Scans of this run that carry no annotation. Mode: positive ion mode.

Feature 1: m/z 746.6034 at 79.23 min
# Product m/z,I(rel)
184.047,100
605.574,94
606.372,5
623.601,5
703.595,20

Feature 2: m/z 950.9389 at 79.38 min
# Product m/z,I(rel)
287.271,6
302.998,6
523.670,11
537.672,14
547.349,9
579.630,15
593.472,18
595.679,8
599.695,12
603.505,26
605.578,68
629.711,8
651.725,7
653.742,9
665.666,9
668.632,16
674.606,18
677.778,7
678.663,6
690.698,9
691.557,23
789.000,6
791.782,7
819.947,9
820.748,6
838.710,11
908.580,19
933.711,100

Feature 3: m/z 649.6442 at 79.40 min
# Product m/z,I(rel)
141.079,14
145.116,13
155.131,26
183.205,40
197.164,40
211.110,29
225.229,26
239.251,38
253.301,20
265.210,15
267.254,44
281.210,12
297.289,18
313.287,12
325.335,17
337.416,28
347.357,11
365.438,30
393.436,28
394.475,13
425.416,11
537.482,15
589.539,16
593.466,13
619.763,14
631.611,100
632.590,98
633.296,30

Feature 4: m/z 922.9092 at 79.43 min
# Product m/z,I(rel)
213.143,11
279.289,8
555.472,9
577.604,100
578.470,9
594.072,7
601.570,7
603.602,14
623.024,11
623.847,21
637.492,13
641.745,13
649.767,39
661.779,9
663.693,23
666.785,12
709.416,10
760.627,8
771.769,10
780.545,10
783.611,9
809.833,8
835.898,12
837.617,27
838.923,9
884.689,15
905.773,58
906.771,9

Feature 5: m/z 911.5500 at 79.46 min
# Product m/z,I(rel)
282.966,32
283.899,4
629.733,16
650.543,12
651.569,100

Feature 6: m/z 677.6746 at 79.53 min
# Product m/z,I(rel)
127.125,11
153.164,7
155.065,17
169.203,17
184.122,16
197.251,28
225.280,30
239.282,30
253.260,16
267.244,20
294.289,7
311.365,14
369.286,13
370.441,11
380.328,8
384.355,11
393.426,100
421.421,9
437.332,9
523.571,7
617.666,55
621.435,65
622.404,8
631.401,9
633.454,7
659.670,51
660.595,53
661.674,75

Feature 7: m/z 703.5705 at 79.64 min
# Product m/z,I(rel)
184.014,100
364.297,15
365.264,17
685.651,20

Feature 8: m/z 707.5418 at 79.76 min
# Product m/z,I(rel)
184.064,100
185.036,23
462.261,4
479.185,6
566.633,7
579.495,6
580.731,5
581.510,9
583.665,5
592.382,8
632.381,5
647.344,4
689.548,16

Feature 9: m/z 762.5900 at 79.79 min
# Product m/z,I(rel)
184.010,100
185.022,27
186.073,8
378.289,8
577.599,18
621.691,8

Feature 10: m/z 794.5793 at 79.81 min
# Product m/z,I(rel)
184.046,76
198.955,6
457.360,14
459.453,12
495.500,14
507.542,4
521.567,47
523.544,100
535.571,19
549.551,49
551.521,6
563.668,4
577.698,11
611.457,4
614.683,6
651.490,4
653.576,69
654.730,7
735.612,51
736.625,5
776.654,16
777.683,8

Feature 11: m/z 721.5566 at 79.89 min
# Product m/z,I(rel)
184.055,80
185.121,12
469.240,5
580.493,9
595.409,100
596.457,4
597.579,5
606.509,36
661.618,28
665.628,5
677.526,6
703.949,10
704.600,22

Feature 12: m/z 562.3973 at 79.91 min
# Product m/z,I(rel)
133.083,7
181.124,13
193.094,13
225.267,14
237.177,13
303.177,7
320.872,7
339.418,11
341.226,23
405.491,9
406.371,12
425.846,41
430.083,14
431.497,11
451.398,16
457.939,15
475.453,70
478.465,17
485.238,18
499.225,7
518.233,10
519.531,15
526.471,29
535.210,33
544.540,100
545.580,77
553.698,82
554.379,27

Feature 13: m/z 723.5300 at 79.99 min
# Product m/z,I(rel)
249.220,18
360.181,6
364.314,19
365.313,11
386.296,4
447.334,4
577.682,9
594.674,4
597.441,14
599.518,100
600.521,4
608.477,9
625.626,10
663.488,14
664.567,31
679.859,6
681.602,4
705.728,11
706.579,20

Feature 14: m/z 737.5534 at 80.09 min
# Product m/z,I(rel)
184.166,11
185.171,7
186.042,8
263.281,100
301.254,14
333.166,5
359.419,5
428.256,5
473.718,5
475.278,15
485.339,5
519.211,5
591.699,12
601.475,20
613.694,22
617.742,8
624.497,5
625.748,6
633.378,6
640.849,11
663.563,38
664.538,9
677.703,10
694.434,5
695.358,6
701.852,6
719.702,32
720.775,7

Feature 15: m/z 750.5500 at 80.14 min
# Product m/z,I(rel)
359.290,4
361.360,17
364.255,100
365.445,9
387.361,50
390.301,46
392.300,25
609.686,6
707.621,6
732.505,30

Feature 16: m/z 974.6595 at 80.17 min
# Product m/z,I(rel)
303.076,12
393.167,14
396.306,23
589.513,15
616.635,22
627.677,100
629.773,44
631.795,17
647.591,18
649.640,37
654.286,22
655.593,93
667.615,11
675.665,15
688.705,18
773.529,15
789.319,13
815.695,12
822.921,13
838.934,55
843.604,55
850.667,19
873.625,52
930.911,34
939.646,55
940.533,22
956.379,24
957.634,23

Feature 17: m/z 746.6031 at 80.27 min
# Product m/z,I(rel)
183.998,100
605.557,88
703.560,18
746.608,10

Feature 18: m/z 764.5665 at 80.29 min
# Product m/z,I(rel)
184.069,34
186.103,7
378.330,22
387.435,10
478.401,4
493.496,17
507.583,9
521.638,16
575.572,6
579.641,10
605.716,6
613.540,6
617.597,5
623.633,100
634.695,5
663.526,5
705.647,8
721.498,14
729.548,11
746.621,29

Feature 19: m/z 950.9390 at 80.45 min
# Product m/z,I(rel)
264.193,18
299.048,32
304.920,12
307.048,22
452.748,21
463.313,16
601.751,29
603.641,31
605.619,87
623.154,24
629.528,28
631.557,20
632.921,12
649.713,20
651.461,100
668.781,26
669.888,10
677.764,23
685.845,23
686.627,12
690.678,53
691.602,35
797.949,11
866.571,72
915.945,40
933.289,50
933.919,92
935.506,13

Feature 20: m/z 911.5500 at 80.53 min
# Product m/z,I(rel)
283.025,32
629.670,18
649.710,7
650.597,11
651.572,100
669.628,5

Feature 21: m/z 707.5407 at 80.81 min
# Product m/z,I(rel)
183.998,100
185.112,14
186.075,5
580.774,4
581.485,8
609.614,7
689.527,20

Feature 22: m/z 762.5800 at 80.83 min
# Product m/z,I(rel)
184.019,100
184.995,25
185.973,10
378.255,12
577.651,18
621.680,6

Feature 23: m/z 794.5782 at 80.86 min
# Product m/z,I(rel)
184.009,80
199.071,5
236.052,4
457.165,9
459.284,16
493.586,8
495.588,31
509.529,7
521.475,54
522.568,12
523.580,83
524.412,4
535.519,18
537.633,27
549.642,57
551.654,14
577.660,7
614.639,11
653.727,100
670.614,6
735.710,62
736.597,10
748.893,5
752.489,4
776.775,14
777.649,17

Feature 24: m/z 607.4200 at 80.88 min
# Product m/z,I(rel)
265.294,12
266.293,12
267.316,10
495.392,10
551.330,100
598.677,8

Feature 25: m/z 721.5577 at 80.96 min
# Product m/z,I(rel)
184.108,85
185.070,5
400.420,6
406.293,6
415.426,6
463.475,5
465.290,5
469.278,20
562.500,6
575.438,4
592.644,9
595.427,92
596.568,8
597.615,23
601.729,5
605.623,10
606.492,100
607.345,6
637.528,7
645.547,9
661.550,67
665.560,5
703.801,36
704.586,16

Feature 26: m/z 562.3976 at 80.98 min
# Product m/z,I(rel)
164.131,5
171.149,7
191.135,16
195.097,5
219.121,9
223.263,5
275.176,5
280.222,19
293.266,5
298.796,19
316.323,11
326.269,23
340.348,6
400.998,12
415.286,21
420.356,9
456.350,13
498.603,22
510.771,8
517.509,7
520.237,8
524.421,5
527.463,14
532.346,9
534.788,10
544.474,64
545.497,100
546.226,14

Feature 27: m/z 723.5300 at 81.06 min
# Product m/z,I(rel)
249.271,5
364.227,7
365.315,8
577.638,5
597.456,6
599.548,100
600.830,5
625.660,12
664.595,13
705.912,27
706.546,30
714.535,6

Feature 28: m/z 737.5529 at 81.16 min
# Product m/z,I(rel)
184.008,10
263.316,100
389.214,6
443.301,5
448.400,5
475.311,7
519.432,4
529.533,8
581.636,8
591.686,8
597.527,10
601.672,6
613.687,8
621.321,4
622.239,5
625.667,6
626.717,6
646.283,8
663.579,25
664.492,7
679.449,8
693.609,9
702.547,6
719.602,42
720.400,11

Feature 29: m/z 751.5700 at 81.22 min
# Product m/z,I(rel)
267.325,6
277.199,27
327.710,6
359.336,11
361.277,16
364.309,95
365.262,100
387.320,31
388.312,29
390.255,61
391.365,70
392.220,11
393.284,17
435.428,9
443.408,5
545.519,6
610.578,15
615.314,9
625.506,9
627.533,30
628.322,10
645.545,10
662.587,7
664.439,6
692.583,9
708.579,15
733.511,64
734.298,6

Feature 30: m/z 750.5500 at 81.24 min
# Product m/z,I(rel)
184.031,4
359.254,18
361.378,18
364.271,88
365.059,6
387.341,44
390.276,100
391.205,5
392.391,35
591.453,5
609.653,28
613.523,5
626.725,10
652.618,6
663.487,5
707.678,12
715.767,5
732.513,42
733.434,7

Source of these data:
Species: Homo sapiens
MS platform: LTQ Orbitrap Velos
Preparation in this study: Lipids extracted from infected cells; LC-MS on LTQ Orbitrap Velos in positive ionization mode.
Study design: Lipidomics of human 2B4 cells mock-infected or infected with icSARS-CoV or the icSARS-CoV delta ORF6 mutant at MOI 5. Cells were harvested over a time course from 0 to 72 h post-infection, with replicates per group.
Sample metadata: material: cells; method: lipidomics, positive ionization, LTQ Orbitrap Velos; treatment: mock infection; dose: MOI 5; strain: 2B4; time: 36 h post-infection
Dataset: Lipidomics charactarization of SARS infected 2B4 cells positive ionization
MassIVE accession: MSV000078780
